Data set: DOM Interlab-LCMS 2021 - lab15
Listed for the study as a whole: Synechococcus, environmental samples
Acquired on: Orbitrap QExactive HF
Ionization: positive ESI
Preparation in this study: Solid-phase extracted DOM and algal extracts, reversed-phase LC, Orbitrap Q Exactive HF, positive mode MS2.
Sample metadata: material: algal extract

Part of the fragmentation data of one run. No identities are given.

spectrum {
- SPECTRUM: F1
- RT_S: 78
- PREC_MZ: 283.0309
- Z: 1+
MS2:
143.994 (142)
164.199 (145)
265.156 (129)
266.999 (246)
268.978 (999)
283.031 (327)
}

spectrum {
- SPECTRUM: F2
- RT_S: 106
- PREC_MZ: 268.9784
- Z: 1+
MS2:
118.936 (6)
222.130 (10)
224.235 (5)
253.955 (15)
261.132 (7)
268.978 (999)
}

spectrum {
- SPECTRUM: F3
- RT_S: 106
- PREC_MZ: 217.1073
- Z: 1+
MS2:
83.050 (41)
101.060 (32)
111.045 (59)
127.076 (44)
129.055 (74)
155.070 (599)
157.102 (32)
171.117 (28)
173.081 (67)
189.091 (25)
193.947 (102)
194.944 (27)
199.097 (27)
217.106 (999)
}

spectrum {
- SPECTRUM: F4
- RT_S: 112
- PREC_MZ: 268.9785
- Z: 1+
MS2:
62.039 (6)
97.940 (6)
101.088 (6)
102.878 (7)
146.043 (5)
190.054 (6)
218.089 (33)
252.947 (6)
253.955 (12)
268.979 (999)
}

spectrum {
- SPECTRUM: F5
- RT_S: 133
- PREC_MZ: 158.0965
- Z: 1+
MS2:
57.071 (11)
102.092 (58)
130.065 (11)
134.973 (16)
158.097 (999)
}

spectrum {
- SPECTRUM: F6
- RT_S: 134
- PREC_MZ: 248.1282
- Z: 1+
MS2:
164.071 (12)
192.101 (10)
204.121 (12)
206.118 (27)
224.085 (18)
224.900 (44)
224.927 (149)
225.043 (55)
242.910 (17)
242.938 (10)
248.128 (999)
}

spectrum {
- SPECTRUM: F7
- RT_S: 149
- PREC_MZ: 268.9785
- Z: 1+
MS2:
210.077 (7)
225.164 (8)
253.955 (12)
268.979 (999)
}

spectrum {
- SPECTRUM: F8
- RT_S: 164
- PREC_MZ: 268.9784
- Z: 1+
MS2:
68.030 (6)
70.044 (6)
80.932 (5)
91.877 (6)
94.986 (6)
102.905 (6)
111.052 (6)
127.007 (6)
132.040 (7)
147.177 (5)
153.084 (6)
222.114 (13)
253.955 (14)
268.978 (999)
}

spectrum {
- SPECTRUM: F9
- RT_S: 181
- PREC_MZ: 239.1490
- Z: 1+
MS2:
52.902 (401)
69.980 (357)
80.924 (360)
101.071 (355)
102.126 (376)
108.930 (446)
216.046 (999)
216.892 (548)
229.923 (625)
233.893 (849)
233.906 (582)
234.902 (668)
}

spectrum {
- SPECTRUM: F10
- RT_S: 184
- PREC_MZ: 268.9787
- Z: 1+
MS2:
50.965 (5)
112.976 (5)
222.011 (9)
222.022 (8)
253.955 (17)
268.979 (999)
}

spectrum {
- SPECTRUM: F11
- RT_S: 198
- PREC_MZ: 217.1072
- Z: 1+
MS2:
67.055 (38)
83.050 (97)
83.086 (45)
87.045 (38)
111.044 (120)
127.075 (38)
129.055 (135)
155.070 (999)
173.081 (96)
189.091 (46)
193.947 (104)
199.075 (40)
199.097 (66)
217.107 (846)
}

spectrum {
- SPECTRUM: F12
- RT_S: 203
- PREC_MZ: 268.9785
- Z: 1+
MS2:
82.101 (6)
122.908 (6)
169.072 (5)
219.970 (6)
251.141 (6)
251.176 (6)
253.955 (16)
268.978 (999)
}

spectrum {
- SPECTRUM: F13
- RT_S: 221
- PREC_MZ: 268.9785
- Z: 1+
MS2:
62.931 (6)
71.002 (7)
98.986 (7)
188.083 (8)
221.198 (12)
221.208 (8)
245.886 (10)
253.956 (9)
268.978 (999)
}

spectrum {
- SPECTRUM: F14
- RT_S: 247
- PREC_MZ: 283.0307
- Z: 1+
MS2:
54.992 (146)
82.981 (145)
104.998 (168)
149.048 (153)
154.085 (167)
156.899 (171)
233.292 (169)
268.978 (999)
283.030 (430)
}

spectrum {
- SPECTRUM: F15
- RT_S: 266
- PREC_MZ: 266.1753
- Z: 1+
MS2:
85.029 (41)
122.097 (29)
136.112 (147)
172.112 (44)
174.092 (220)
192.102 (31)
204.139 (48)
212.144 (89)
220.133 (66)
222.149 (100)
230.154 (261)
248.129 (140)
248.165 (277)
266.174 (999)
}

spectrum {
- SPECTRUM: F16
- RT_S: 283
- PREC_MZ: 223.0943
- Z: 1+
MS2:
68.975 (13)
117.135 (13)
123.092 (15)
151.947 (14)
177.139 (231)
178.123 (82)
179.127 (26)
180.138 (17)
195.149 (19)
205.084 (22)
205.124 (17)
205.133 (73)
223.094 (999)
}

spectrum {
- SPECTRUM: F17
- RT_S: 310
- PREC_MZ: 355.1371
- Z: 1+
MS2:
55.897 (34)
91.058 (227)
169.047 (45)
209.079 (994)
217.111 (40)
254.279 (39)
285.010 (137)
287.837 (36)
303.020 (61)
303.328 (78)
303.346 (63)
355.136 (999)
}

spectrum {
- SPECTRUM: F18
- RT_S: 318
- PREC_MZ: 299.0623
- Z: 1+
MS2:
86.936 (10)
119.078 (10)
154.111 (12)
190.119 (11)
197.249 (11)
210.863 (12)
238.190 (11)
256.296 (10)
266.999 (23)
281.050 (51)
283.030 (102)
299.062 (999)
}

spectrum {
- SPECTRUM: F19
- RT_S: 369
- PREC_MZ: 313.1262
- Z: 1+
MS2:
229.097 (10)
295.168 (14)
303.325 (31)
303.347 (42)
313.126 (999)
}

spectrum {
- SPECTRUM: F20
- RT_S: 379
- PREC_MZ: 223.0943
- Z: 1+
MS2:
70.066 (9)
120.081 (13)
135.080 (9)
154.122 (11)
163.112 (18)
177.091 (12)
177.139 (21)
179.126 (12)
191.126 (12)
192.139 (18)
205.142 (14)
205.170 (18)
220.865 (17)
223.094 (999)
}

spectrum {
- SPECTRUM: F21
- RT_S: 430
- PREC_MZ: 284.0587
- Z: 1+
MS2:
56.936 (40)
72.907 (35)
226.180 (52)
240.172 (86)
242.116 (46)
243.031 (69)
252.196 (44)
253.296 (42)
261.042 (999)
279.053 (76)
284.057 (121)
}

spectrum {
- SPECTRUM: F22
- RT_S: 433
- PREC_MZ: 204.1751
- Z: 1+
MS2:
139.982 (15)
148.076 (7)
161.120 (7)
162.092 (6)
162.998 (5)
172.076 (8)
176.071 (7)
176.107 (20)
189.115 (6)
204.175 (999)
}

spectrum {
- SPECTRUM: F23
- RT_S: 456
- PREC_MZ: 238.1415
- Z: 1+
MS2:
164.071 (65)
165.176 (17)
178.123 (35)
178.159 (25)
192.139 (51)
196.097 (41)
202.160 (35)
206.118 (19)
210.149 (20)
215.010 (83)
215.086 (91)
220.133 (93)
220.170 (41)
238.143 (999)
}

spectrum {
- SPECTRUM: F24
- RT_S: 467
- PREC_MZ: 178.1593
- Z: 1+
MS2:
136.076 (12)
154.969 (65)
173.006 (9)
178.159 (999)
}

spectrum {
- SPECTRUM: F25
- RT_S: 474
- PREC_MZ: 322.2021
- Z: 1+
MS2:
85.029 (26)
166.086 (13)
192.175 (265)
208.132 (11)
221.915 (11)
262.179 (7)
283.030 (8)
290.175 (23)
299.062 (105)
303.328 (8)
303.347 (11)
304.191 (67)
304.226 (8)
322.201 (999)
}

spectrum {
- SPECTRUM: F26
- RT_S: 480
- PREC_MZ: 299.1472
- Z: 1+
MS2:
50.053 (8)
53.075 (7)
91.991 (8)
99.092 (19)
129.847 (8)
253.122 (9)
257.130 (19)
281.052 (18)
281.223 (15)
283.031 (35)
299.147 (999)
}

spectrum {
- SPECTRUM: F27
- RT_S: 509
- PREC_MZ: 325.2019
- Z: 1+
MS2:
77.039 (42)
81.071 (48)
99.081 (45)
107.086 (50)
109.102 (58)
125.096 (71)
135.118 (44)
161.096 (41)
221.189 (65)
289.180 (61)
303.341 (114)
307.207 (46)
307.238 (71)
325.198 (999)
}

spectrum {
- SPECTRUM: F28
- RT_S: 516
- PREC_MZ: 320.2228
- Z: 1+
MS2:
164.070 (23)
192.066 (267)
224.091 (17)
233.104 (15)
246.112 (37)
260.128 (91)
288.123 (572)
288.159 (72)
288.196 (183)
292.154 (25)
302.175 (53)
302.212 (101)
303.343 (19)
320.222 (999)
}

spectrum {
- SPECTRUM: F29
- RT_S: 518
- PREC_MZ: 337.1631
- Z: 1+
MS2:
68.092 (9)
111.081 (12)
147.081 (11)
163.076 (11)
202.169 (12)
202.863 (11)
248.215 (11)
293.173 (33)
303.339 (30)
305.194 (13)
319.151 (11)
319.202 (21)
319.239 (14)
337.162 (999)
}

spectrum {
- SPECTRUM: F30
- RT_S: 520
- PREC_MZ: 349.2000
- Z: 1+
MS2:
63.069 (9)
131.086 (13)
139.922 (9)
145.101 (19)
159.117 (13)
174.806 (12)
219.100 (16)
249.110 (27)
257.189 (27)
261.145 (10)
277.104 (18)
303.342 (27)
331.151 (19)
349.198 (999)
}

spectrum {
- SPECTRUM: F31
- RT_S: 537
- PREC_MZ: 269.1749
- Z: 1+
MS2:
86.003 (546)
107.086 (636)
149.132 (524)
174.969 (491)
185.097 (525)
188.019 (490)
209.096 (602)
209.132 (655)
213.128 (634)
223.148 (999)
227.107 (773)
231.246 (564)
241.135 (670)
251.143 (709)
}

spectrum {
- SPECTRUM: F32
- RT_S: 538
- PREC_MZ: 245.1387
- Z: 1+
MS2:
125.096 (339)
157.101 (572)
171.080 (269)
171.117 (466)
185.096 (447)
185.133 (507)
189.112 (473)
189.127 (274)
199.112 (369)
203.107 (279)
217.122 (445)
219.800 (576)
227.106 (313)
245.138 (999)
}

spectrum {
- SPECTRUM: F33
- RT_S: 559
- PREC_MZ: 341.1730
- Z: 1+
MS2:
53.004 (198)
68.888 (197)
71.050 (192)
107.086 (276)
119.044 (223)
189.092 (226)
191.171 (231)
280.979 (201)
295.274 (470)
303.328 (377)
303.345 (440)
341.174 (999)
}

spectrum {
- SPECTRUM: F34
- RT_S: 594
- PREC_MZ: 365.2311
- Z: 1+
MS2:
69.045 (20)
109.102 (17)
135.117 (16)
145.101 (21)
147.117 (14)
161.096 (16)
177.091 (15)
223.094 (22)
273.185 (48)
291.195 (19)
303.329 (24)
303.349 (26)
347.271 (15)
365.230 (999)
}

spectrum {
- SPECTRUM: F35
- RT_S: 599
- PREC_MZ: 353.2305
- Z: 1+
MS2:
81.070 (17)
83.086 (12)
95.086 (15)
107.086 (18)
121.101 (12)
183.000 (10)
240.862 (9)
303.207 (20)
303.335 (35)
353.230 (999)
}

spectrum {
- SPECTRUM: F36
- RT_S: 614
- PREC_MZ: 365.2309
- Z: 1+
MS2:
81.071 (9)
83.061 (15)
95.086 (8)
109.102 (9)
161.096 (9)
165.128 (9)
273.185 (14)
303.328 (18)
303.349 (10)
319.246 (9)
347.186 (12)
347.240 (21)
347.271 (10)
365.230 (999)
}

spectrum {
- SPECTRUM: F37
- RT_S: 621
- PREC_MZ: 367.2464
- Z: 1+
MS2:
72.093 (11)
81.070 (13)
83.086 (12)
133.101 (20)
178.045 (12)
193.905 (11)
209.115 (15)
211.113 (14)
275.200 (16)
303.348 (26)
331.188 (20)
367.246 (999)
}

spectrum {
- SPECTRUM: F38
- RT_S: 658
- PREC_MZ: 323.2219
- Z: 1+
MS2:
81.070 (332)
93.070 (67)
95.086 (68)
109.065 (514)
121.101 (87)
149.096 (60)
277.199 (56)
277.216 (79)
300.063 (82)
303.337 (95)
305.194 (290)
305.211 (419)
305.295 (86)
323.221 (999)
}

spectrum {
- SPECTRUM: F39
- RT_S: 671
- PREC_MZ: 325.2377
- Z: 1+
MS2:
67.055 (132)
71.086 (139)
81.070 (166)
93.070 (130)
95.086 (346)
99.081 (172)
109.102 (170)
121.101 (208)
125.097 (214)
135.117 (169)
141.091 (252)
223.206 (130)
251.201 (343)
325.236 (999)
}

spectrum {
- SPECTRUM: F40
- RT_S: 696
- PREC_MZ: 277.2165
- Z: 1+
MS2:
79.055 (39)
81.070 (72)
93.070 (97)
95.086 (61)
107.086 (78)
109.101 (44)
121.101 (95)
133.101 (44)
135.117 (106)
147.117 (41)
149.133 (83)
165.128 (47)
259.206 (57)
277.215 (999)
}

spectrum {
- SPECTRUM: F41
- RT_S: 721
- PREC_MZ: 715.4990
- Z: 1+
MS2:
81.070 (21)
113.096 (20)
121.102 (18)
135.117 (23)
137.046 (999)
251.201 (26)
279.233 (18)
387.239 (133)
405.250 (95)
415.270 (76)
419.265 (72)
433.281 (43)
447.297 (96)
715.500 (540)
}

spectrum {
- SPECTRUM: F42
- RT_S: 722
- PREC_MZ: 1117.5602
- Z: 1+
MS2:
149.021 (88)
191.001 (59)
230.994 (247)
239.237 (120)
249.004 (125)
313.274 (148)
323.041 (164)
335.256 (225)
341.269 (54)
353.266 (692)
481.314 (519)
539.289 (472)
561.271 (999)
579.281 (489)
}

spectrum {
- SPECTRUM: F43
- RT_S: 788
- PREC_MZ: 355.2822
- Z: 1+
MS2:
73.048 (21)
91.058 (172)
95.086 (7)
109.069 (7)
114.074 (61)
218.985 (14)
268.978 (34)
285.010 (153)
303.021 (62)
303.347 (11)
326.036 (7)
355.282 (999)
}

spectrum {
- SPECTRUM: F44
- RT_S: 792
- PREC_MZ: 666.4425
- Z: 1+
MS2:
143.070 (42)
155.019 (192)
171.014 (999)
178.035 (50)
192.100 (35)
194.030 (129)
231.123 (67)
303.337 (172)
313.274 (273)
391.306 (206)
410.179 (105)
469.352 (67)
497.309 (331)
643.586 (225)
}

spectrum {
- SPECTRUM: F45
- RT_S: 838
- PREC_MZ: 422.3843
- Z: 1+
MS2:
55.048 (54)
65.974 (52)
83.896 (55)
88.966 (55)
92.009 (60)
99.084 (52)
116.011 (58)
145.050 (56)
175.050 (56)
186.045 (57)
303.330 (201)
376.357 (136)
422.378 (999)
}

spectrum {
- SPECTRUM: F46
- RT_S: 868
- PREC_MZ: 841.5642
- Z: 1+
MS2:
73.029 (51)
89.049 (44)
303.334 (133)
313.274 (88)
367.208 (52)
367.246 (245)
406.690 (45)
483.091 (52)
497.310 (285)
503.785 (47)
535.890 (45)
585.324 (94)
661.462 (48)
841.566 (999)
}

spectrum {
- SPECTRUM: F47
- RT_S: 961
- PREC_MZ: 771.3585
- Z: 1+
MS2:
92.917 (30)
233.076 (191)
270.986 (170)
288.997 (49)
301.211 (39)
303.336 (69)
329.028 (214)
394.143 (33)
498.081 (29)
515.118 (141)
545.384 (43)
583.253 (699)
601.265 (75)
771.357 (999)
}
